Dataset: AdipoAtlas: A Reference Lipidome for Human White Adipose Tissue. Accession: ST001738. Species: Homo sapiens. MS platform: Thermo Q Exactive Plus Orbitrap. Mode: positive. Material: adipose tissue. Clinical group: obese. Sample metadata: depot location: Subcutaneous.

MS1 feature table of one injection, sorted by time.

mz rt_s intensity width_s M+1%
121.122 1452 1.8e6 5 -
798.745 1452 1.4e6 9 -
114.092 1452 1.2e6 9 13
218.694 1452 5.7e5 7 24
141.000 1453 5.7e6 7 -
927.820 1454 3.8e6 20 -
895.714 1454 2.8e6 13 -
177.055 1454 2.4e6 9 -
874.740 1454 1.2e6 9 -
947.727 1454 8.4e5 10 67
602.522 1454 5.0e5 2 -
214.084 1454 2.0e6 5 -
214.095 1455 1.9e6 16 8
114.092 1456 1.4e6 3 -
160.023 1457 1.0e6 17 -
196.170 1457 6.3e5 208 14
896.718 1458 1.4e6 15 -
214.085 1458 2.2e6 7 -
223.096 1458 1.4e6 19 -
214.084 1459 2.1e6 5 -
214.095 1460 1.9e6 7 -
159.030 1460 1.3e6 7 -
177.055 1462 3.1e6 11 -
214.084 1462 1.8e6 6 -
223.096 1462 1.6e6 5 -
890.807 1462 8.7e5 12 25
121.123 1463 2.0e6 12 -
888.801 1464 4.1e6 15 62
952.832 1464 1.6e6 10 65
928.825 1464 1.2e6 24 -
205.075 1464 5.5e5 36 -
101.079 1464 5.8e5 43 -
159.011 1465 3.1e6 32 -
926.816 1466 5.4e6 20 -
867.741 1466 3.6e6 10 60
102.092 1466 3.3e6 12 -
932.775 1466 1.7e6 10 -
883.715 1466 9.3e5 10 55
957.788 1466 8.2e5 9 -
914.817 1466 5.8e5 11 72
144.982 1467 3.3e6 21 -
103.956 1467 6.1e5 30 -
160.023 1467 9.3e5 20 -
288.922 1468 6.8e5 20 -
170.066 1468 6.1e5 43 -
857.699 1468 5.9e5 8 58
836.770 1469 5.7e6 10 53
841.725 1469 2.4e6 8 53
931.772 1469 2.4e6 10 -
893.756 1469 1.7e6 13 59
810.754 1469 8.1e5 12 -
947.746 1469 6.7e5 9 65
933.778 1469 5.4e5 10 28
121.123 1469 1.6e6 6 -
114.092 1469 1.6e6 18 -
141.000 1470 5.8e6 3 -
149.023 1470 2.7e6 12 -
223.096 1470 1.6e6 27 -
430.914 1471 8.2e5 20 -
158.964 1471 9.5e5 21 -
226.951 1472 4.2e6 19 -
214.084 1472 2.2e6 14 -
216.923 1472 8.8e5 16 -
236.071 1472 2.1e6 12 11
146.980 1472 1.6e6 31 -
362.926 1472 8.2e5 19 -
141.000 1473 5.7e6 2 -
149.023 1473 2.9e6 9 -
214.085 1473 2.0e6 17 -
811.757 1473 4.9e5 12 -
177.055 1474 3.1e6 10 -
212.074 1474 2.5e6 36 -
102.128 1474 6.3e5 26 -
144.982 1475 3.4e6 7 -
214.085 1475 1.9e6 6 -
923.746 1476 2.6e6 7 56
121.123 1476 2.1e6 15 -
212.074 1477 2.3e6 9 -
114.092 1477 1.6e6 5 -
100.311 1478 3.6e6 4 -
102.092 1478 2.8e6 18 -
930.846 1478 1.6e6 12 68
100.311 1478 1.5e6 4 -
100.422 1478 8.4e5 3 -
214.095 1478 1.7e6 9 -
177.055 1479 2.6e6 7 -
118.065 1479 1.7e6 4 -
146.980 1479 1.3e6 11 -
100.312 1479 4.3e6 8 16
100.423 1479 2.7e6 7 12
100.422 1479 9.9e5 9 32
100.535 1479 8.8e5 10 -
141.000 1480 4.9e6 3 -
160.023 1480 7.7e5 4 -
149.023 1481 2.2e6 6 -
219.198 1482 6.1e5 5 25
603.534 1482 1.4e6 10 -
949.743 1482 8.8e5 14 66
928.832 1483 4.5e6 11 66
897.730 1483 2.8e6 18 64
100.311 1483 1.7e6 8 -
114.092 1483 1.3e6 7 -
908.836 1483 5.0e5 9 -
859.774 1484 5.4e5 6 59
160.023 1484 9.8e5 6 -
577.519 1485 2.5e6 9 41
604.537 1485 6.1e5 10 -
876.744 1485 5.9e5 9 -
118.065 1488 1.5e6 9 -
551.503 1488 9.3e5 14 -
854.798 1488 5.2e5 10 -
214.095 1489 1.7e6 23 -
149.023 1491 2.4e6 6 -
214.084 1491 2.1e6 9 -
146.980 1493 1.5e6 6 6
825.773 1493 5.3e6 9 30
871.714 1493 1.5e6 10 51
223.096 1493 1.5e6 3 -
177.055 1494 2.8e6 11 -
215.089 1494 2.2e6 62 -
214.085 1494 2.1e6 15 -
102.128 1494 6.1e5 11 -
149.023 1495 2.6e6 4 -
829.725 1495 1.5e6 9 47
121.123 1496 1.9e6 18 -
177.055 1498 3.3e6 9 -
1128.816 1498 8.3e5 13 -
1131.314 1498 7.7e5 20 -
217.089 1499 1.6e6 84 -
160.023 1499 9.5e5 9 -
114.092 1500 1.7e6 57 -
1131.814 1500 6.0e5 19 -
226.951 1501 4.4e6 12 -
1129.315 1501 1.1e6 18 119
890.817 1502 3.1e6 11 -
892.823 1502 6.7e5 11 22
916.832 1502 6.6e5 11 67
223.096 1503 1.7e6 12 -
232.120 1503 1.1e6 424 -
214.085 1504 2.1e6 7 -
895.772 1504 1.9e6 10 66
891.820 1504 1.9e6 12 -
911.746 1504 7.4e5 9 47
158.964 1504 1.1e6 25 -
141.000 1505 5.9e6 4 -
214.085 1505 2.1e6 12 -
294.939 1505 5.5e5 32 -
177.055 1507 3.1e6 4 -
216.094 1507 1.2e6 466 -
214.095 1508 1.7e6 11 -
864.801 1508 1.6e6 23 65
160.023 1508 9.3e5 7 -
223.096 1508 1.6e6 2 -
869.756 1509 1.3e6 13 59
158.154 1509 9.5e5 48 -
159.011 1510 3.2e6 61 -
159.030 1510 1.4e6 10 -
101.080 1510 5.9e5 26 -
223.096 1511 1.7e6 23 -
591.496 1511 5.6e5 20 35
118.065 1512 1.7e6 25 -
144.982 1512 4.0e6 42 -
146.980 1512 1.8e6 24 -
233.112 1512 5.7e5 172 -
212.074 1513 2.7e6 39 -
216.923 1513 1.2e6 38 -
160.023 1514 1.0e6 19 -
102.128 1514 6.7e5 39 -
252.046 1514 6.3e5 17 -
936.807 1516 1.6e6 10 -
952.780 1516 6.2e5 10 -
951.777 1518 8.4e5 9 -
931.851 1519 2.5e6 11 35
935.803 1519 2.4e6 10 -
146.980 1519 1.8e6 12 -
937.810 1519 6.0e5 9 23
214.095 1520 1.6e6 7 -
149.023 1520 3.1e6 83 -
145.017 1520 7.4e5 22 -
119.086 1520 5.6e5 381 -
930.848 1521 4.1e6 11 -
121.123 1521 1.8e6 12 -
214.095 1521 1.5e6 7 -
100.535 1521 7.8e5 3 -
103.112 1521 5.2e5 171 -
925.761 1522 2.4e6 16 59
907.842 1522 9.3e5 12 -
158.964 1522 9.7e5 15 -
159.030 1523 1.3e6 9 -
103.956 1523 7.3e5 56 -
214.084 1524 2.1e6 21 -
170.066 1524 6.7e5 42 -
100.536 1525 1.0e6 4 -
100.647 1525 5.8e5 12 -
933.867 1525 5.6e5 12 29
121.123 1527 1.7e6 2 -
212.074 1530 2.5e6 8 -
145.017 1530 7.1e5 4 -
158.154 1531 9.7e5 12 -
881.826 1531 7.1e5 12 -
125.986 1532 7.7e5 99 -
880.823 1533 2.9e6 11 -
121.123 1533 1.9e6 6 -
899.746 1533 1.8e6 11 65
102.092 1534 3.3e6 22 7
223.096 1535 1.7e6 5 -
141.000 1535 5.7e6 3 -
214.084 1535 2.2e6 18 -
852.801 1536 1.9e6 13 57
158.964 1538 1.0e6 8 -
858.760 1538 6.7e5 12 30
215.089 1539 2.0e6 61 -
121.123 1540 1.7e6 8 -
857.756 1540 1.0e6 12 -
102.128 1540 6.8e5 19 -
177.055 1541 3.4e6 45 -
214.085 1541 2.1e6 9 -
214.095 1543 1.8e6 21 -
214.084 1544 2.1e6 34 -
159.030 1545 1.4e6 5 -
146.980 1546 1.9e6 18 -
118.065 1546 1.7e6 48 -
223.096 1546 1.7e6 20 -
158.964 1547 1.2e6 8 -
159.030 1549 1.3e6 7 -
125.986 1549 7.7e5 18 -
121.123 1550 1.7e6 11 -
158.964 1550 1.1e6 4 -
226.951 1551 4.7e6 53 -
324.207 1552 7.0e5 426 -
158.964 1554 1.2e6 11 -
216.923 1554 1.1e6 53 -
121.123 1554 1.6e6 5 -
217.089 1555 1.5e6 128 6
215.087 1555 1.1e6 94 -
177.055 1556 3.2e6 5 -
158.154 1557 9.5e5 41 -
146.980 1557 1.8e6 4 -
103.956 1557 6.5e5 4 -
145.017 1560 9.4e5 44 -
214.097 1560 6.8e5 3 -
146.980 1561 1.8e6 3 -
212.074 1562 2.5e6 33 -
1165.825 1563 6.9e5 21 149
146.980 1564 1.8e6 4 -
223.096 1565 1.7e6 8 -
199.189 1567 1.8e6 27 6
223.096 1568 1.6e6 4 -
102.128 1569 5.6e5 18 12
141.000 1570 5.8e6 8 -
146.980 1570 1.9e6 13 -
159.030 1570 1.3e6 9 -
158.964 1570 1.3e6 36 -
226.951 1571 4.8e6 6 -
114.092 1572 1.7e6 12 -
177.055 1573 3.4e6 20 -
102.092 1573 2.7e6 10 -
214.085 1573 2.1e6 10 -
932.863 1574 8.3e5 12 -
937.819 1574 7.3e5 12 76
226.951 1575 4.8e6 3 -
121.123 1575 1.9e6 19 -
933.867 1575 5.4e5 12 37
102.128 1576 6.1e5 19 -
160.023 1578 1.0e6 21 9
121.123 1580 1.9e6 4 -
906.848 1580 1.3e6 16 68
911.803 1580 1.2e6 15 70
114.092 1581 1.7e6 8 -
121.123 1581 1.7e6 3 -
164.013 1582 9.7e5 106 6
226.951 1585 4.8e6 8 -
159.030 1586 1.3e6 10 -
146.980 1586 2.1e6 9 -
215.089 1586 1.9e6 33 -
145.017 1586 9.1e5 17 -
160.023 1586 8.1e5 9 -
212.074 1588 2.5e6 42 -
102.092 1589 4.1e6 8 6
177.055 1589 3.4e6 12 -
118.065 1590 1.7e6 8 -
125.986 1590 9.1e5 45 -
146.980 1591 2.0e6 10 -
226.951 1592 4.7e6 4 -
121.123 1592 1.8e6 8 -
214.085 1592 2.1e6 8 -
141.000 1593 5.7e6 4 -
141.000 1595 5.8e6 4 -
215.089 1595 1.7e6 10 -
114.092 1596 1.7e6 19 -
159.030 1597 1.2e6 4 -
149.023 1598 2.9e6 29 -
577.480 1599 5.4e5 105 -
177.055 1599 3.4e6 19 -
223.096 1600 1.7e6 22 -
121.123 1600 1.8e6 20 -
141.000 1601 5.8e6 5 -
214.095 1601 1.4e6 11 -
164.013 1602 8.9e5 9 -
145.017 1603 9.6e5 12 -
118.065 1603 1.7e6 13 -
214.085 1604 2.1e6 8 -
141.000 1604 5.4e6 3 -
200.074 1604 7.2e5 168 -
591.496 1605 9.3e5 105 -
146.980 1606 2.2e6 8 -
159.030 1606 1.3e6 8 -
103.956 1607 7.9e5 50 -
118.065 1608 1.7e6 8 -
149.023 1609 2.9e6 5 -
101.080 1610 6.8e5 169 -
158.964 1610 1.1e6 20 -
226.951 1611 4.8e6 51 -
214.085 1611 2.1e6 6 -
160.023 1611 9.2e5 34 -
118.065 1614 1.6e6 4 -
146.980 1614 2.4e6 10 -
214.084 1614 2.2e6 13 -
215.089 1614 1.9e6 33 -
159.011 1615 3.3e6 117 -
114.092 1615 1.7e6 6 -
102.092 1618 3.0e6 5 -
121.123 1618 2.0e6 11 -
199.189 1618 1.8e6 14 8
164.013 1618 1.0e6 20 -
214.095 1619 1.7e6 25 -
145.017 1620 1.0e6 18 9
103.956 1620 8.0e5 18 -
102.092 1622 3.6e6 4 -
159.030 1622 1.2e6 6 -
876.801 1622 6.7e5 4 -
149.023 1624 2.9e6 15 -
146.980 1624 2.4e6 6 -
284.295 1624 6.1e5 159 -
164.013 1624 9.5e5 3 -
212.074 1626 2.5e6 23 -
158.964 1627 1.2e6 5 -
223.096 1628 1.7e6 26 -
146.980 1629 2.4e6 4 -
145.017 1629 9.2e5 3 7
114.092 1630 1.7e6 4 -
199.189 1632 1.7e6 4 -
1205.334 1633 6.7e5 22 -
1203.834 1633 1.1e6 22 109
141.000 1634 5.8e6 3 -
214.085 1636 2.0e6 13 -
1204.834 1636 9.5e5 24 56
158.154 1637 9.9e5 36 -
236.072 1637 3.7e6 120 -
215.089 1638 1.9e6 8 -
159.030 1638 1.2e6 5 -
160.023 1641 1.0e6 17 -
214.084 1642 2.3e6 9 -
159.030 1643 1.5e6 7 -
908.864 1644 5.9e6 9 69
913.819 1644 4.6e6 10 62
212.074 1645 2.5e6 50 -
158.964 1645 1.1e6 19 -
177.055 1646 3.3e6 10 -
146.980 1646 2.7e6 15 -
226.951 1647 5.4e6 5 -
362.926 1647 1.1e6 157 9
498.901 1647 6.4e5 154 -
430.914 1648 1.1e6 156 9
218.084 1648 7.7e5 370 -
102.092 1648 2.7e6 23 -
929.793 1648 2.6e6 7 68
114.092 1648 1.6e6 22 -
170.066 1648 1.5e6 5 8
158.964 1648 1.0e6 3 -
102.128 1649 7.8e5 64 -
199.189 1649 1.8e6 61 -
424.897 1649 8.4e5 6 -
189.097 1650 1.8e6 5 7
170.066 1650 1.7e6 7 7
164.921 1650 7.4e5 5 -
272.944 1650 6.0e5 7 -
288.922 1650 2.0e6 30 6
252.045 1650 1.6e6 8 12
356.909 1650 8.5e5 11 -
220.935 1651 1.5e6 10 -
152.947 1651 9.3e5 17 -
194.118 1651 5.9e5 13 23
105.954 1651 4.9e6 3 -
214.095 1651 1.5e6 18 -
418.880 1651 9.3e5 4 -
113.108 1651 5.9e5 7 -
118.065 1652 1.9e6 32 -
350.892 1652 1.4e6 6 -
171.186 1652 8.5e5 6 10
147.984 1652 2.2e6 2 -
215.089 1652 1.8e6 22 -
160.023 1652 7.9e5 12 -
300.915 1652 6.8e5 11 -
141.000 1653 5.8e6 7 -
214.084 1653 2.3e6 12 -
282.905 1653 1.4e6 11 -
143.997 1654 2.0e6 3 -
480.850 1654 6.9e5 8 -
123.965 1654 5.6e6 3 -
